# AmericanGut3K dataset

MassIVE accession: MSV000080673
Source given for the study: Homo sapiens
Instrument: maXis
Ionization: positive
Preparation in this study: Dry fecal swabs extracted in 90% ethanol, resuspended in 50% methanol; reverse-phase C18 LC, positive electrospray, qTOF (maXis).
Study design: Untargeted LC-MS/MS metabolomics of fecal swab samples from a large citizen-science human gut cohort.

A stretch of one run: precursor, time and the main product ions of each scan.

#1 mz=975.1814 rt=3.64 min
large (over 50%)	355.046
medium (15 to 50%)	333.060; 665.110; 356.049
small (up to 15%)	334.067; 666.128; 697.073; 141.069; 367.037; 355.005

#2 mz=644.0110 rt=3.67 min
large (over 50%)	333.064; 644.011
medium (15 to 50%)	334.065
small (up to 15%)	456.004; 335.059; 334.004; 558.851; 641.012; 337.358; 320.122

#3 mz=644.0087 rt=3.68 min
large (over 50%)	644.011
medium (15 to 50%)	333.069
small (up to 15%)	640.997; 308.985; 266.856; 284.925; 585.195; 217.060; 520.980; 484.763

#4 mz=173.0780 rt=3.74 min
large (over 50%)	173.077
medium (15 to 50%)	132.004; 150.012
small (up to 15%)	131.076; 130.964; 149.938; 159.194; 165.004

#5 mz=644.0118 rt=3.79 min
large (over 50%)	644.010
small (up to 15%)	219.107; 328.114; 290.074; 365.162; 639.291; 366.061; 472.940; 510.036; 327.022

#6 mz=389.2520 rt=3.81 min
large (over 50%)	389.250
small (up to 15%)	179.168; 287.954; 99.083; 184.943; 326.064; 349.961; 129.064; 295.207; 360.857

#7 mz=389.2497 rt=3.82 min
large (over 50%)	389.249
small (up to 15%)	265.154; 320.970; 360.021; 301.089; 133.085; 308.866; 387.227; 107.967; 210.970

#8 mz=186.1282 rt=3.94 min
large (over 50%)	163.115
medium (15 to 50%)	181.126; 145.105
small (up to 15%)	164.112; 127.092; 99.060; 146.101; 107.052; 127.974; 126.058

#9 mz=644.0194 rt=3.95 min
large (over 50%)	644.010
small (up to 15%)	517.256; 529.951; 333.267; 518.735; 100.998; 175.048; 309.159; 434.154; 641.019

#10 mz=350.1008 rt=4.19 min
large (over 50%)	350.097
small (up to 15%)	136.922; 323.043; 176.898; 227.206; 145.028; 191.086; 264.124; 233.116; 266.982

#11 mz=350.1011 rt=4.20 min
large (over 50%)	350.101
medium (15 to 50%)	136.088; 347.983
small (up to 15%)	311.253; 228.212; 342.952; 316.096; 266.910; 333.264; 155.085

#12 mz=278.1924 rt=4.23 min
large (over 50%)	278.189
medium (15 to 50%)	233.134
small (up to 15%)	203.087; 189.067; 156.091; 191.069; 179.086; 207.121; 117.068; 270.302

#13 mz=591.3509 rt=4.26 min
large (over 50%)	278.191
medium (15 to 50%)	279.197
small (up to 15%)	117.071; 233.132; 206.102; 500.959; 128.060; 501.107; 105.068; 115.053

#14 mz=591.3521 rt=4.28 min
large (over 50%)	278.191
medium (15 to 50%)	279.194
small (up to 15%)	233.131; 191.085; 278.141; 217.102; 234.135; 205.102; 280.195; 191.972

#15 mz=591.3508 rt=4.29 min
large (over 50%)	278.190
small (up to 15%)	233.135; 279.194; 191.084; 218.110; 234.136; 205.100; 178.080; 117.072; 280.193

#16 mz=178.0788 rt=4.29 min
large (over 50%)	178.077
small (up to 15%)	120.050; 91.053; 134.096; 137.086

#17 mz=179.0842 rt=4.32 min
large (over 50%)	179.085
medium (15 to 50%)	119.049
small (up to 15%)	152.061; 177.070; 92.056; 150.051; 97.042; 153.024; 119.084

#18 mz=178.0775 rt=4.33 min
large (over 50%)	178.079
small (up to 15%)	119.051; 147.989; 105.071; 109.969; 176.057

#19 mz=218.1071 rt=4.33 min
large (over 50%)	218.108
medium (15 to 50%)	203.084
small (up to 15%)	201.149; 190.962; 202.085; 154.942; 90.976; 204.087; 215.749

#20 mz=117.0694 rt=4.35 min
large (over 50%)	117.069
medium (15 to 50%)	115.055

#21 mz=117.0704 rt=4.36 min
large (over 50%)	117.069
medium (15 to 50%)	115.056

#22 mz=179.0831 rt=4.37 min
large (over 50%)	179.084
medium (15 to 50%)	119.048
small (up to 15%)	177.074; 91.053; 155.973

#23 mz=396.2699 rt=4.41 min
large (over 50%)	118.088
small (up to 15%)	227.203; 87.045; 278.194; 386.120; 203.129; 346.000; 193.105; 355.998; 164.930

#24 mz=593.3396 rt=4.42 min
large (over 50%)	278.190
medium (15 to 50%)	279.195; 233.135
small (up to 15%)	191.085; 155.088; 205.103; 129.071; 178.079; 192.088; 141.075

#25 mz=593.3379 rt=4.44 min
large (over 50%)	278.189
medium (15 to 50%)	279.191
small (up to 15%)	233.135; 218.110; 234.136; 179.091; 205.101; 591.203; 522.443; 203.071

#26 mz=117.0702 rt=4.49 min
large (over 50%)	117.071
medium (15 to 50%)	115.054

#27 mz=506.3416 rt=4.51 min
large (over 50%)	240.887; 421.001; 459.032; 252.914; 314.114; 423.278; 167.010; 453.171; 462.923
medium (15 to 50%)	117.092

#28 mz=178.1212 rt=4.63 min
large (over 50%)	157.984; 119.050
medium (15 to 50%)	85.009; 101.003; 91.057; 159.009

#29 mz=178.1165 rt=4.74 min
large (over 50%)	119.049
medium (15 to 50%)	91.053; 82.947; 119.086; 133.080; 149.059; 136.930

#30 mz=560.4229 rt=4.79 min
large (over 50%)	541.393; 117.090; 542.401; 175.132
medium (15 to 50%)	558.427; 367.267; 135.106
small (up to 15%)	233.173; 270.015; 161.136

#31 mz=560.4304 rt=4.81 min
large (over 50%)	558.422; 117.092; 541.394
medium (15 to 50%)	233.174; 175.132; 542.396; 176.131; 367.269; 291.214
small (up to 15%)	213.063

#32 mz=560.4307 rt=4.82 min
large (over 50%)	541.400; 558.421; 117.092
medium (15 to 50%)	175.135; 233.176; 291.220; 349.257; 542.389
small (up to 15%)	99.080; 543.398

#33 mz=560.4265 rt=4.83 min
large (over 50%)	117.093; 558.417; 541.390
medium (15 to 50%)	542.397; 233.174; 175.131; 291.219
small (up to 15%)	543.388; 176.137; 173.077

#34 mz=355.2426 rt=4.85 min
large (over 50%)	355.246
small (up to 15%)	171.049; 214.878; 80.946; 322.881; 207.117; 311.158; 353.229; 171.120; 235.087

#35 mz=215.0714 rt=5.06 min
large (over 50%)	184.115; 185.112; 204.062
medium (15 to 50%)	196.975; 113.966; 212.107; 168.082; 172.943; 133.924

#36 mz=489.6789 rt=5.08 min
large (over 50%)	489.679; 268.097
medium (15 to 50%)	342.117; 333.113; 328.102; 316.086; 298.076
small (up to 15%)	280.065; 319.098; 269.100

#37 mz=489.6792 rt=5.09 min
large (over 50%)	489.679; 268.097; 342.118
medium (15 to 50%)	333.113; 328.101; 298.076; 316.086
small (up to 15%)	280.064; 184.111; 269.100

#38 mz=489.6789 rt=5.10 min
large (over 50%)	489.680; 268.097; 342.118
medium (15 to 50%)	333.112; 328.102; 298.075; 316.086
small (up to 15%)	319.097; 280.065; 269.100

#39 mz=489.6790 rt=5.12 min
large (over 50%)	489.679
medium (15 to 50%)	268.097; 342.118; 333.114
small (up to 15%)	298.076; 328.102; 316.086; 280.065; 269.100; 319.098

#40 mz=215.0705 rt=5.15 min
large (over 50%)	184.112; 113.965; 206.070; 204.064; 215.075
medium (15 to 50%)	212.108; 159.967; 212.082; 197.231; 160.007

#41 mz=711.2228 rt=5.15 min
large (over 50%)	416.102; 398.090; 711.225
medium (15 to 50%)	280.063; 298.075; 399.097; 417.101; 316.085; 336.121; 337.129

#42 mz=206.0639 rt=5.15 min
large (over 50%)	185.111; 84.997; 184.114; 196.114; 195.053; 165.111; 190.044; 197.112; 113.960
medium (15 to 50%)	204.060

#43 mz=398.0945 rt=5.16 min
large (over 50%)	398.096; 336.122; 334.091
medium (15 to 50%)	298.076; 280.065; 316.082; 299.091; 337.111; 212.115; 317.088

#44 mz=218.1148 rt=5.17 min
large (over 50%)	218.117
medium (15 to 50%)	215.071; 184.113
small (up to 15%)	83.020; 129.072; 206.794; 145.113; 190.127; 213.072; 186.049

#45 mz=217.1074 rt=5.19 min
large (over 50%)	217.105
medium (15 to 50%)	204.067; 215.068
small (up to 15%)	128.060; 195.104; 170.096; 195.057; 98.990; 142.091; 146.061

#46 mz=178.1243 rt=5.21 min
large (over 50%)	178.122
medium (15 to 50%)	119.047; 155.973
small (up to 15%)	150.028; 121.045; 165.066; 176.113; 91.052; 96.896

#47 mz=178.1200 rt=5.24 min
large (over 50%)	178.124
small (up to 15%)	91.057; 119.048; 131.089

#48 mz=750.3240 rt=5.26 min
large (over 50%)	336.123
medium (15 to 50%)	437.189; 337.129
small (up to 15%)	145.104; 335.214; 340.989; 348.991; 334.105; 609.021; 438.215

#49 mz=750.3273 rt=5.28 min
large (over 50%)	336.121
medium (15 to 50%)	437.192; 337.122
small (up to 15%)	125.038; 86.096; 385.225; 268.094; 133.087; 179.018; 336.085

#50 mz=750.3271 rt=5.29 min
large (over 50%)	336.120
medium (15 to 50%)	337.121; 437.191
small (up to 15%)	735.042; 129.051; 335.942; 197.016; 712.487; 382.331; 411.124

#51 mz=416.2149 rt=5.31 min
large (over 50%)	119.085
medium (15 to 50%)	135.081
small (up to 15%)	120.087; 133.065; 129.054; 368.278; 331.989; 147.059; 295.120; 83.050

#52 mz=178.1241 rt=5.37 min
large (over 50%)	178.120
medium (15 to 50%)	119.051
small (up to 15%)	102.946; 91.054; 116.976

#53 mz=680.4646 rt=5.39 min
large (over 50%)	680.460
small (up to 15%)	633.084; 678.449; 211.217; 604.833; 288.992; 165.070; 595.680; 280.875; 517.225

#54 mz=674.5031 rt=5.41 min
large (over 50%)	674.498
medium (15 to 50%)	117.091; 175.132; 657.487; 233.176
small (up to 15%)	349.259; 539.540; 147.090; 658.486; 368.291

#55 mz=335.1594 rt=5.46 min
large (over 50%)	335.160
medium (15 to 50%)	227.199; 181.153; 202.137; 83.046
small (up to 15%)	279.234; 229.887; 235.178; 333.286; 278.068

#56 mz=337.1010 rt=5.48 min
large (over 50%)	337.103
medium (15 to 50%)	335.165
small (up to 15%)	161.111; 183.125; 295.045; 296.837; 143.028; 335.220; 215.086; 332.726

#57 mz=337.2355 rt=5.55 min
large (over 50%)	337.232
medium (15 to 50%)	335.157
small (up to 15%)	280.991; 206.164; 220.059; 291.192; 135.005; 102.869; 147.126; 277.182

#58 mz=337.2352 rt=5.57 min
large (over 50%)	337.232
medium (15 to 50%)	335.159
small (up to 15%)	172.142; 282.245; 89.056; 152.081; 303.225; 321.384; 173.131; 335.217

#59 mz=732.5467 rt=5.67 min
large (over 50%)	732.552
medium (15 to 50%)	117.093; 715.514; 716.525; 175.135
small (up to 15%)	233.174; 349.258; 115.072; 289.197; 101.096

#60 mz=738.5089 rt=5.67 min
large (over 50%)	738.506
small (up to 15%)	155.017; 389.253; 336.130; 116.959; 701.004; 132.959; 674.933; 373.233; 381.318

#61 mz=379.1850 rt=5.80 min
large (over 50%)	379.188
medium (15 to 50%)	239.150
small (up to 15%)	85.100; 288.965; 150.940; 143.089; 167.040; 335.997; 347.145; 343.938

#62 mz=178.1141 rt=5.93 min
large (over 50%)	119.050; 91.054
medium (15 to 50%)	154.947; 132.974; 133.100; 135.078

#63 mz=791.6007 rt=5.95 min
large (over 50%)	791.596; 117.094
medium (15 to 50%)	175.131; 169.805; 774.562; 773.571; 719.113; 175.088; 640.453
small (up to 15%)	99.081

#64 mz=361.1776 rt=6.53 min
large (over 50%)	361.176
small (up to 15%)	250.016; 149.026; 304.962; 77.009; 164.987; 227.146; 344.030; 359.247; 248.138

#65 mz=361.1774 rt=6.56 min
large (over 50%)	361.178
small (up to 15%)	327.273; 334.127; 217.080; 130.075; 359.148; 100.088; 151.087; 134.023; 290.158

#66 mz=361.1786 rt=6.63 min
large (over 50%)	361.175
small (up to 15%)	163.081; 149.023; 359.263; 89.059; 164.080; 99.118; 177.057; 269.041; 294.861

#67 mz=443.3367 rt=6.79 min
large (over 50%)	443.335
small (up to 15%)	385.126; 165.102; 205.185; 387.061; 97.099; 317.171; 135.002; 149.131; 234.177

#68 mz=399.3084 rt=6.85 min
large (over 50%)	399.311
small (up to 15%)	135.003; 199.076; 365.196; 101.094; 193.072; 311.285; 163.014; 270.101; 377.245

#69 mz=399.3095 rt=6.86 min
large (over 50%)	399.311
small (up to 15%)	299.168; 133.090; 115.958; 311.296; 355.206; 397.314; 277.844; 331.943; 335.959

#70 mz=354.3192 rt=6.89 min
large (over 50%)	331.303; 354.320
medium (15 to 50%)	313.289; 93.037; 153.106
small (up to 15%)	99.058; 195.126; 331.888; 113.078; 331.265

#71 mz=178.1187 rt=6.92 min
large (over 50%)	178.122
medium (15 to 50%)	91.054
small (up to 15%)	119.048; 136.081; 172.112; 105.034

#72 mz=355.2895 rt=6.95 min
large (over 50%)	355.286; 331.302
small (up to 15%)	332.307; 173.041; 314.309; 113.079; 128.955; 79.001; 83.048; 117.072

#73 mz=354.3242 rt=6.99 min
large (over 50%)	331.302; 354.324; 313.294; 75.026
medium (15 to 50%)	80.948; 315.274; 332.299; 89.040; 195.123; 218.869

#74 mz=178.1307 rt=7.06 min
large (over 50%)	119.048
medium (15 to 50%)	159.946; 120.056

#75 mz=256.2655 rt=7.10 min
large (over 50%)	83.086; 239.142; 229.110; 206.888
medium (15 to 50%)	97.103; 198.920

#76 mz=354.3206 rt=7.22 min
large (over 50%)	331.305
medium (15 to 50%)	338.342; 354.321; 313.293
small (up to 15%)	117.072; 145.103; 101.046; 191.112; 293.287; 97.063

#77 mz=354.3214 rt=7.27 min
large (over 50%)	331.303; 332.303
medium (15 to 50%)	313.295; 354.320; 99.061
small (up to 15%)	230.150; 95.009; 77.006; 314.305; 176.040

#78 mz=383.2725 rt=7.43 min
large (over 50%)	383.276
medium (15 to 50%)	87.045; 143.013
small (up to 15%)	111.083; 186.925; 338.339; 205.195; 316.188; 360.759; 242.283

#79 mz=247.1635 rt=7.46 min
large (over 50%)	124.088
medium (15 to 50%)	125.090
small (up to 15%)	206.142; 107.966; 148.085; 124.035; 190.110; 165.108

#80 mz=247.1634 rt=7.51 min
large (over 50%)	124.087
medium (15 to 50%)	165.115
small (up to 15%)	125.093; 138.066; 187.086; 126.092

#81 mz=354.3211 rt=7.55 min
large (over 50%)	331.305
medium (15 to 50%)	313.294; 332.303
small (up to 15%)	314.293; 89.041; 147.083; 125.132; 117.068; 337.325; 87.042

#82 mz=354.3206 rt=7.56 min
large (over 50%)	331.302; 313.292; 354.317
medium (15 to 50%)	314.287; 75.028; 295.283
small (up to 15%)	147.082; 332.305; 349.314; 117.073

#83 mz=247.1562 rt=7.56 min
large (over 50%)	124.087
small (up to 15%)	125.090; 148.085; 231.164; 207.138; 202.064

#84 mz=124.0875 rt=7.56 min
large (over 50%)	124.088
small (up to 15%)	123.088; 124.044; 123.963

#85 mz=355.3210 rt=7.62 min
large (over 50%)	331.302
medium (15 to 50%)	332.309; 313.290; 99.060
small (up to 15%)	353.288; 295.275; 147.079; 183.008; 229.195; 117.091

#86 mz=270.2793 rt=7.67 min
large (over 50%)	270.281
medium (15 to 50%)	270.315
small (up to 15%)	270.714; 270.252; 268.908

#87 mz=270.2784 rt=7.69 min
large (over 50%)	270.276
small (up to 15%)	125.071; 127.068; 214.179; 159.115; 248.032

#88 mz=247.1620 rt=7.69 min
large (over 50%)	124.087
medium (15 to 50%)	125.089
small (up to 15%)	247.162; 165.109; 206.142; 230.105; 230.133; 194.131

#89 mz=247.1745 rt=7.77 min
large (over 50%)	124.087
medium (15 to 50%)	247.172
small (up to 15%)	125.089; 148.090; 166.115; 207.139; 215.032; 231.125; 189.113; 149.093

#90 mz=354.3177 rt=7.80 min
large (over 50%)	331.302; 354.320
medium (15 to 50%)	77.005; 313.289; 314.289; 149.097
small (up to 15%)	101.045; 295.280; 332.293; 254.755

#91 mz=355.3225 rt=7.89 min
large (over 50%)	331.301
medium (15 to 50%)	313.292
small (up to 15%)	332.302; 355.325; 314.299; 75.026; 101.040; 77.005; 353.271; 107.054

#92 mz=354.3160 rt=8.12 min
large (over 50%)	331.302
medium (15 to 50%)	354.317; 77.005; 313.292
small (up to 15%)	332.302; 161.103; 148.083; 314.298; 147.084; 295.276

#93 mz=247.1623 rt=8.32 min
large (over 50%)	124.087
small (up to 15%)	247.164; 148.084; 125.086; 212.145; 218.115; 83.055; 107.060; 189.105; 207.136

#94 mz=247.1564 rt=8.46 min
large (over 50%)	124.088
medium (15 to 50%)	148.088
small (up to 15%)	206.141; 231.139; 107.079; 124.062; 245.146; 208.031; 125.090; 165.113

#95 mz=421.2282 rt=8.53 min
large (over 50%)	421.231
small (up to 15%)	221.055; 321.147; 151.096; 419.275; 146.978; 210.933; 321.182; 203.048; 224.003

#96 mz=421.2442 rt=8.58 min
large (over 50%)	321.153; 221.061
medium (15 to 50%)	146.983; 89.057; 377.216; 331.708; 195.159; 223.109; 195.105; 127.036

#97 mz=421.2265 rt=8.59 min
large (over 50%)	89.060; 87.044; 321.156; 221.053; 157.099
medium (15 to 50%)	108.045; 184.956; 418.245; 405.317; 419.306

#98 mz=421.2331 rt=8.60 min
large (over 50%)	321.139; 85.102
medium (15 to 50%)	164.985; 419.278; 307.222; 239.152; 162.906; 389.272; 223.120; 113.059

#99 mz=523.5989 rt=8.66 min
large (over 50%)	523.599
medium (15 to 50%)	190.901
small (up to 15%)	477.816; 509.399; 208.913; 302.205; 117.091; 159.139; 508.420; 175.134

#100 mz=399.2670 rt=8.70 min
large (over 50%)	299.163
medium (15 to 50%)	199.074; 101.094; 200.075
small (up to 15%)	380.750; 397.198; 98.987; 160.066; 181.031; 300.156
